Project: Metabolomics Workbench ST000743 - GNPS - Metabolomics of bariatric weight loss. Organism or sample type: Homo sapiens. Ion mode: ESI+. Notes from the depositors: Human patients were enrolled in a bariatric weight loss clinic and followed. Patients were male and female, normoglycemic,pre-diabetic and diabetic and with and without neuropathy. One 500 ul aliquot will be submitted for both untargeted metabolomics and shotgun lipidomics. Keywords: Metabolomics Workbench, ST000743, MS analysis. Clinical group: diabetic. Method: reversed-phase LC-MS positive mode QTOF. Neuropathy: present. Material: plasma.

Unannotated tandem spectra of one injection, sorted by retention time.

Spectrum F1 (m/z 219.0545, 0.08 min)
54.9875[4]
71.9526[3]
98.9727[100]
99.9725[4]
121.0968[2]
139.9972[2]
158.0091[2]
158.9913[18]
159.0060[5]
159.0267[29]
159.0739[3]
161.1326[4]
177.0019[2]
202.0964[2]
203.1373[12]

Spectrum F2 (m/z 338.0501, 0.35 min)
71.0381[12]
73.0357[3]
88.0646[14]
90.0604[3]
105.0906[4]
124.0410[5]
141.0650[3]
177.0432[88]
179.0394[100]
194.0689[4]
196.0659[4]
230.0448[5]
232.0418[12]
283.0521[6]
285.0455[23]
287.0448[3]
303.1736[2]
336.0564[2]
338.0512[8]

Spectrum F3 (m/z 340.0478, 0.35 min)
71.0383[9]
73.0355[5]
88.0635[11]
90.0622[5]
105.0899[2]
126.0372[4]
141.0667[3]
143.0609[2]
177.0432[28]
179.0394[100]
181.0368[30]
196.0647[5]
198.0634[3]
230.0456[2]
232.0454[7]
234.0405[7]
283.0514[2]
285.0407[5]
287.0470[16]
289.0360[3]
323.1747[3]
338.0438[2]

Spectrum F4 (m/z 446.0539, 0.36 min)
88.0625[9]
105.0856[7]
141.0659[8]
177.0429[87]
179.0396[100]
181.0359[18]
196.0712[17]
232.0403[29]
234.0466[8]
283.0536[17]
285.0447[73]
286.0414[9]
287.0454[53]
336.0502[11]
338.0507[76]
339.0468[15]
340.0487[89]
391.0482[19]
393.0486[17]
393.0605[8]
403.8549[10]
429.2200[9]

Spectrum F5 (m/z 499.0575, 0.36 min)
112.8942[20]
177.0431[73]
179.0381[27]
179.0480[62]
181.0359[40]
203.0507[16]
248.9618[18]
251.0780[29]
285.0512[100]
287.0499[41]
338.0348[20]
338.0493[80]
340.0330[34]
340.0515[91]
373.9595[21]
388.7267[22]
393.0493[99]
446.0538[16]
481.2158[16]
481.2530[16]
482.1777[65]
490.2679[16]

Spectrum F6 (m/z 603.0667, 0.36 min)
112.8959[59]
285.1147[30]
288.7603[15]
299.1306[41]
304.7419[20]
306.7498[62]
325.1509[42]
373.1902[11]
388.6983[17]
415.3139[48]
420.6502[24]
422.6688[36]
470.3374[76]
494.8224[26]
495.8496[26]
496.5932[13]
544.8547[55]
559.2151[83]
578.5630[28]
585.2584[43]
594.3539[100]

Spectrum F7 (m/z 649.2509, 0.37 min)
112.8948[20]
114.8922[12]
136.9392[12]
206.9883[11]
222.9858[12]
260.9279[12]
268.8342[15]
270.8315[13]
276.9010[14]
284.9696[12]
292.8763[20]
299.1419[15]
301.1100[14]
305.0681[17]
410.7830[11]
466.9594[16]
469.0483[17]
566.9158[14]
588.9536[15]
589.1339[20]
631.2664[24]
649.2599[100]

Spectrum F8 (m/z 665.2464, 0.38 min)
112.8949[86]
114.8934[45]
136.9390[77]
138.9372[43]
218.9402[51]
268.8286[50]
270.8300[48]
292.8755[100]
294.8746[69]
300.9449[57]
302.9438[52]
316.9235[39]
318.9213[56]
320.9213[46]
468.7807[55]
484.7245[48]
484.9352[45]
500.8576[58]
564.9333[68]
566.7547[70]
566.9403[45]
605.2350[60]

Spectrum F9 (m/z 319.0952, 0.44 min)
94.9296[2]
122.9252[2]
136.9403[44]
138.9378[68]
218.9417[19]
220.9019[3]
220.9407[36]
234.9164[4]
236.9164[21]
274.9120[5]
319.0977[100]

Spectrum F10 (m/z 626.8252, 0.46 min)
136.9392[24]
176.8707[6]
234.9175[39]
267.0761[7]
281.0410[5]
283.0504[100]
285.0421[5]
294.8716[5]
332.8944[51]
365.0560[14]
381.0395[6]
430.8697[24]
431.0882[8]
447.0553[23]
454.9611[11]
463.0197[8]
463.0402[13]
528.8464[43]
528.9056[4]
545.0347[5]
566.8356[6]
626.8259[64]

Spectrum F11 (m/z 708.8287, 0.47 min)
136.9412[26]
176.8718[21]
218.9424[16]
234.9178[54]
283.0499[91]
316.9203[50]
332.8984[52]
425.1299[55]
430.9161[13]
438.9871[17]
447.0410[16]
512.8000[17]
512.8679[45]
528.8448[23]
529.0477[18]
604.8983[15]
610.8586[100]
611.0691[22]
611.1384[36]
627.0388[17]
648.8070[28]
708.8262[75]

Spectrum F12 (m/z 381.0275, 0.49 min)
283.0487[100]
283.1273[5]
299.1250[2]
381.0267[24]

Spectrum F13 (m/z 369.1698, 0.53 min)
96.9264[2]
105.0705[7]
112.8937[6]
136.9400[5]
142.0758[2]
144.9271[2]
204.9812[2]
218.9422[2]
249.0739[2]
270.8313[9]
271.0471[2]
279.0063[4]
285.0537[3]
286.9164[2]
287.0525[3]
305.2303[2]
308.9651[3]
309.0668[2]
309.1417[2]
322.9915[4]
325.0062[2]
369.1736[100]

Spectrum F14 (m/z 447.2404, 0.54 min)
59.0622[12]
60.0674[2]
105.0689[2]
119.0871[1]
133.0618[4]
136.9381[2]
267.0944[2]
283.0496[26]
297.1292[2]
327.0916[3]
346.0260[1]
365.0441[1]
365.0623[4]
365.1810[4]
388.1680[2]
388.2024[2]
411.2892[5]
429.1874[3]
429.2101[2]
429.3321[3]
430.1920[7]
447.2430[100]

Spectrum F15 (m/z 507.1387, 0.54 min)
409.1664[4]
425.1372[100]
507.1442[11]

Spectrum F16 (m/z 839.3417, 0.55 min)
425.1369[46]
453.1676[100]
839.3424[12]

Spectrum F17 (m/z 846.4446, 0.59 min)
119.0856[11]
135.0802[3]
281.1390[8]
295.1180[2]
397.2020[2]
415.2121[100]
432.2387[53]
846.4442[24]

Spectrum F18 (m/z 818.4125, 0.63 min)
119.0857[9]
135.0804[3]
281.1382[5]
387.1808[26]
404.2055[18]
415.2126[100]
432.2391[52]
818.4130[38]

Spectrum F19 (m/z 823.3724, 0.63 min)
409.1629[22]
437.1946[100]
453.1686[6]
823.3724[41]

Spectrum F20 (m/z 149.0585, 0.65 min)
50.0179[3]
51.0277[5]
53.0040[2]
65.0410[89]
77.0401[51]
93.0349[46]
105.0332[58]
121.0284[99]
133.0667[6]
149.0597[100]

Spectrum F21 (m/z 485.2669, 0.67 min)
71.0622[35]
279.2432[1]
291.2340[1]
315.1680[1]
425.1544[1]
425.1865[1]
431.3431[2]
432.3533[1]
441.3211[1]
449.3541[2]
449.3632[1]
450.3445[2]
468.3633[5]
485.2671[100]

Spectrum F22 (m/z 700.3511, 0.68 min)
201.0548[5]
285.1349[3]
286.1432[100]
286.2716[11]
415.2159[3]
432.2392[3]
453.1811[3]
454.1672[4]
454.1941[2]
700.3471[12]

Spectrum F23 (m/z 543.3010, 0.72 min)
87.0557[8]
128.0848[1]
128.1188[2]
129.1022[53]
129.1385[2]
177.1109[2]
272.0675[2]
327.2014[3]
327.2193[2]
328.2136[2]
437.1891[10]
472.3656[1]
483.1720[2]
483.2751[3]
490.1366[6]
490.3611[6]
507.2929[2]
507.3346[2]
508.3785[3]
526.3664[2]
526.4202[4]
543.3068[100]

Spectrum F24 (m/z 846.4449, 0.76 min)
119.0861[10]
135.0806[3]
281.1391[7]
397.2025[2]
415.2128[100]
432.2399[38]
846.4468[18]

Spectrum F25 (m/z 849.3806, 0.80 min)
119.0854[4]
415.2147[9]
416.2171[24]
417.2189[23]
418.2228[11]
432.2402[4]
433.2443[5]
434.2487[6]
435.1624[100]
435.2451[4]
437.1923[37]
453.1680[17]
849.3798[33]

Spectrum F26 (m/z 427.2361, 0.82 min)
59.0632[20]
89.0592[1]
223.1704[1]
283.1761[1]
284.1800[1]
289.9359[1]
313.1167[1]
367.1574[1]
374.2923[1]
391.3224[1]
392.2935[1]
409.3482[1]
410.3192[1]
427.2346[100]

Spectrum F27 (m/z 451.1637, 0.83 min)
117.0076[1]
119.0854[1]
147.0176[1]
165.0303[1]
175.0145[2]
227.0442[1]
231.0768[1]
275.0680[2]
313.1237[1]
321.0276[2]
331.1306[12]
339.0392[2]
353.2038[1]
369.1831[1]
377.0897[4]
387.1924[5]
391.1674[1]
395.1038[14]
410.1765[1]
433.1590[6]
434.1830[2]
451.1601[100]

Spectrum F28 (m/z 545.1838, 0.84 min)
425.1517[5]
489.1212[100]
545.1823[92]

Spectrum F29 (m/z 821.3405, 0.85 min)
407.1815[65]
437.1915[78]
453.1679[100]

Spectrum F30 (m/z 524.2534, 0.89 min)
331.1310[10]
377.0921[5]
387.1950[7]
395.1012[18]
433.1539[7]
451.1655[100]
507.2282[9]
524.2544[19]

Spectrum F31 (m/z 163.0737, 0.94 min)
51.0244[7]
77.0398[44]
105.0337[100]
120.0806[2]
163.0741[83]

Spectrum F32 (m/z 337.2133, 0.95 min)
59.0624[51]
133.0640[3]
157.0945[1]
159.1178[2]
187.1122[4]
216.9426[1]
279.0887[2]
279.0997[3]
319.2610[2]
337.2166[100]

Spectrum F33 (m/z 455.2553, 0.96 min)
59.0628[24]
119.0859[1]
420.3271[1]
438.2348[2]
453.7242[1]
455.2547[100]

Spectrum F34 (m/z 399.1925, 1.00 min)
59.0637[3]
83.0512[5]
119.0858[39]
133.0649[3]
135.0796[2]
145.1022[3]
173.1060[4]
175.0163[5]
227.0446[9]
235.1409[3]
235.1544[6]
283.1098[7]
287.0694[26]
299.1570[5]
317.1153[39]
321.2197[5]
338.9686[8]
339.2135[9]
343.1307[100]
381.2755[4]
381.2993[5]
381.3194[4]

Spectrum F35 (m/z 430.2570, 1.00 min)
88.1123[89]
119.0830[13]
120.0886[4]
133.0642[20]
207.1823[6]
225.1834[4]
251.1290[12]
263.1255[4]
263.2308[4]
279.1223[12]
317.2411[4]
349.2295[8]
359.2896[3]
395.1825[4]
395.2592[4]
395.2881[10]
395.3185[4]
413.2007[40]
413.2324[11]
413.2789[6]
413.3286[4]
430.2610[100]

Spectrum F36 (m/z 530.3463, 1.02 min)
74.0983[6]
88.1121[12]
116.0899[2]
132.1357[4]
279.2314[3]
281.2610[2]
366.1400[1]
383.3108[1]
441.3294[2]
441.3775[3]
459.4021[7]
470.2946[1]
473.1519[2]
474.1582[16]
477.3851[6]
495.4013[22]
512.3477[2]
513.3765[3]
513.4002[2]
513.4208[4]
513.4554[2]
530.3450[100]

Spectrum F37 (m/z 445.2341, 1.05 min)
59.0617[20]
88.1097[1]
119.0842[2]
120.0898[3]
265.1491[2]
301.1551[1]
325.1857[1]
333.0986[1]
364.3256[2]
391.3369[1]
392.3162[1]
392.3329[1]
396.3058[2]
410.3362[2]
428.2113[7]
428.3416[1]
428.3912[1]
445.2334[100]

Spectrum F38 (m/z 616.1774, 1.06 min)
133.0819[1]
337.1256[1]
459.2896[1]
556.2905[1]
557.1651[10]
599.4189[1]
599.4399[4]
616.1752[100]

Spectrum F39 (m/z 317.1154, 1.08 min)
57.0732[1]
69.0711[1]
81.0706[1]
95.0877[1]
107.0851[1]
109.1002[1]
119.0860[1]
139.1085[1]
141.1297[1]
142.1286[1]
175.1511[1]
180.1768[1]
194.1639[1]
246.2310[2]
254.2568[1]
256.9612[6]
264.2403[5]
281.2461[2]
282.2513[33]
299.2590[2]
300.2626[15]
317.1149[100]

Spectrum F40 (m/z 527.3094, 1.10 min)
59.0628[4]
71.0593[2]
119.0841[2]
249.1835[5]
250.1825[3]
268.2010[2]
385.2663[3]
386.2806[7]
428.3600[2]
446.3804[1]
467.1830[2]
467.2382[2]
469.3094[4]
474.3619[4]
491.3725[2]
492.3757[7]
492.4052[2]
510.2219[2]
510.3708[2]
510.3894[4]
510.4196[2]
527.3083[100]

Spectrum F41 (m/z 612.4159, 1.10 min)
89.0608[2]
133.0844[3]
177.1111[2]
221.1387[1]
223.0496[2]
247.2060[2]
274.2774[6]
279.1195[3]
291.2336[6]
335.1732[1]
483.0394[1]
534.3380[1]
539.0887[5]
540.8331[3]
552.3187[2]
559.4331[1]
571.3314[2]
595.1609[25]
595.3040[1]
595.4147[1]
603.9023[14]
612.4138[100]

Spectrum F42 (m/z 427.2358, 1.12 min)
59.0618[24]
88.1131[3]
119.0856[3]
133.0625[1]
149.0188[2]
169.0996[1]
228.2381[3]
231.1708[1]
293.1544[2]
385.1700[1]
391.3432[1]
395.1868[5]
409.3234[3]
409.3448[4]
410.3206[1]
427.2365[100]

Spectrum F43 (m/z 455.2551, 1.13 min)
59.0625[45]
263.1288[1]
335.1575[1]
395.3415[1]
397.2008[1]
401.3455[2]
414.2798[1]
419.3506[2]
419.3745[1]
420.3245[1]
437.3604[1]
438.3291[1]
455.2548[100]

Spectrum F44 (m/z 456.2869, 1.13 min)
59.0619[8]
60.0679[1]
88.1119[3]
98.0986[1]
156.1376[12]
235.2036[3]
251.2032[1]
253.2162[2]
261.1102[1]
263.1252[1]
279.2262[2]
375.3307[2]
385.3048[2]
385.3348[1]
396.3443[1]
397.1971[1]
403.3249[3]
403.3520[1]
421.3375[6]
439.2442[1]
439.3383[3]
456.2832[100]

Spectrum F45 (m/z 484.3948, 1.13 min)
88.1124[10]
133.0842[4]
245.2237[3]
265.2177[5]
273.2518[3]
279.2333[2]
281.2432[2]
291.2375[3]
305.2411[2]
327.1991[10]
331.2599[3]
333.2710[3]
385.3463[4]
389.3381[10]
403.3593[37]
407.3397[3]
413.3389[25]
421.3705[27]
431.3524[53]
449.3641[45]
467.3697[100]
484.3877[88]

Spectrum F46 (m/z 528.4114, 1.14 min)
88.1107[3]
177.1151[3]
221.1435[3]
229.2188[3]
251.2067[3]
279.2329[2]
349.3129[7]
351.2546[2]
371.2260[5]
387.2467[3]
387.2699[5]
395.3535[3]
405.3666[2]
411.3562[2]
429.3595[2]
439.3509[4]
457.3746[10]
475.3787[14]
493.3893[27]
511.3926[50]
526.7209[2]
528.4150[100]

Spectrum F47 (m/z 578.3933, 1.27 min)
184.0725[12]
451.1649[2]
502.3347[4]
520.3411[100]
561.2796[2]
578.3914[19]

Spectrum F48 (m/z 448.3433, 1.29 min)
223.0516[5]
271.2073[3]
279.1135[5]
297.1252[3]
319.0516[3]
335.1756[6]
375.1119[11]
431.1757[100]
448.3437[58]

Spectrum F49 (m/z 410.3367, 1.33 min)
133.1044[8]
159.1193[9]
175.1457[14]
189.1685[9]
217.1945[10]
231.2064[12]
239.1483[62]
245.2296[11]
255.2144[8]
277.2202[9]
279.2281[9]
291.2314[7]
297.2560[13]
315.2675[20]
331.2743[16]
333.2796[54]
339.2772[19]
347.2866[17]
347.3089[23]
357.2802[100]
375.2933[83]
393.3125[99]

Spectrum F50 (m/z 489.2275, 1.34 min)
59.0621[20]
105.0706[2]
119.0840[3]
120.0881[1]
133.0687[1]
135.0834[1]
136.0823[1]
147.0656[1]
281.1355[1]
293.1039[1]
337.2211[1]
416.2006[1]
416.2267[2]
418.3556[1]
418.3838[2]
433.1578[1]
436.3791[1]
454.3404[1]
471.2828[1]
472.2821[6]
472.3558[1]
489.2260[100]

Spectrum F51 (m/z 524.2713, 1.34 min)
164.0114[2]
184.0733[10]
185.0691[3]
186.0836[5]
188.0746[3]
383.2585[3]
395.1088[2]
451.1606[5]
451.1808[5]
463.2164[5]
463.2393[3]
481.2266[41]
481.2512[18]
483.2603[2]
489.3561[3]
506.3269[4]
506.3439[2]
506.4226[2]
507.3488[5]
507.3803[6]
515.8527[4]
524.2730[100]

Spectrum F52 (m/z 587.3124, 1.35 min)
59.0627[5]
59.0688[2]
133.0856[2]
134.0891[1]
243.2389[1]
415.2523[4]
461.1877[1]
505.2553[2]
505.3041[3]
505.3187[2]
527.2519[1]
527.2892[4]
527.3088[2]
527.3275[3]
551.2918[3]
569.2078[6]
569.3998[1]
569.4385[2]
570.4019[1]
570.4207[6]
570.4464[1]
587.3128[100]

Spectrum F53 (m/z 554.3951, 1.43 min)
184.0729[33]
413.2673[3]
478.3312[3]
496.3406[100]
501.3923[4]
519.4039[10]
537.4171[7]
554.3973[24]

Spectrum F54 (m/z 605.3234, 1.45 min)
59.0622[5]
184.0724[2]
261.0439[1]
317.1761[3]
377.1262[1]
520.3400[2]
545.2240[1]
545.3123[6]
545.3943[1]
546.3535[3]
547.3605[14]
564.1871[1]
588.4020[1]
603.5137[1]
605.3213[100]

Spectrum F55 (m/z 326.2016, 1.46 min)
117.0909[5]
131.0822[5]
133.1031[4]
155.0308[7]
191.1067[6]
225.1018[4]
266.1397[4]
267.1194[4]
267.1646[100]
268.1664[4]
281.2067[5]
285.1685[41]
291.2222[5]
291.2353[4]
308.1955[8]
308.2624[7]
308.2896[4]
309.1975[7]
309.2314[29]
309.2490[5]
309.2836[9]
326.2065[57]

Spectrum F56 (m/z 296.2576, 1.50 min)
121.0289[3]
149.0230[100]
205.0856[19]
279.1595[20]
296.2596[3]

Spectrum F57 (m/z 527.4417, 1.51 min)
59.0620[19]
104.1064[1]
184.0713[1]
426.1352[1]
467.1372[1]
468.2850[1]
469.3102[1]
469.3637[1]
489.3001[1]
491.3104[1]
491.3769[1]
492.3821[1]
509.3006[1]
509.4089[1]
510.3076[1]
510.3539[1]
518.3339[2]
525.7930[1]
527.4398[100]

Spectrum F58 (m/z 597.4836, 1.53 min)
59.0625[11]
104.1074[1]
184.0733[2]
317.1186[1]
319.1190[2]
319.1533[1]
319.1842[1]
319.2243[2]
459.2395[1]
478.3530[1]
496.3390[22]
497.3335[1]
513.1860[1]
518.3348[1]
521.3250[2]
535.2833[2]
537.3016[1]
562.4195[2]
580.3032[1]
580.4443[1]
595.6042[1]
597.4819[100]

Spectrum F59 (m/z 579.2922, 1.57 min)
301.1413[100]
496.3392[2]
519.3254[5]
521.3455[9]

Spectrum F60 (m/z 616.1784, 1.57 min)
104.1064[1]
203.0034[1]
262.0829[1]
453.1947[1]
459.2458[5]
475.2214[1]
475.2336[1]
496.3267[3]
498.3671[1]
513.1940[5]
518.3178[12]
518.3472[3]
534.2915[11]
556.3400[1]
557.1654[9]
614.3178[1]
616.1783[100]

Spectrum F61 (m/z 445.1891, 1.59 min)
59.0620[6]
147.1187[1]
159.0839[2]
161.1366[1]
215.1410[2]
223.0550[14]
239.0211[2]
241.0623[2]
241.1916[1]
243.1717[1]
257.0329[3]
271.2028[4]
271.2145[2]
279.1156[12]
297.1208[3]
333.0505[2]
333.0741[8]
335.1776[5]
389.1281[25]
427.3217[6]
427.3651[1]
445.1941[100]

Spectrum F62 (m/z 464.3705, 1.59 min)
93.0719[4]
107.0861[4]
121.0997[3]
131.0835[3]
135.0793[5]
149.0956[6]
153.0896[5]
163.1469[14]
167.1052[6]
187.1464[9]
205.1578[20]
223.1682[88]
299.1998[3]
313.2151[4]
387.3267[11]
393.3156[9]
401.3411[11]
411.3259[32]
429.3375[25]
447.2080[3]
447.3461[88]
464.3757[100]

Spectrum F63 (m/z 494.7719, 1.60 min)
184.0729[50]
228.9990[28]
229.0182[28]
375.1778[12]
435.1696[51]
458.3682[65]
459.3675[39]
476.3654[27]
476.3809[40]
477.2083[13]
477.2238[27]
477.3718[73]
478.2171[100]
478.3467[100]
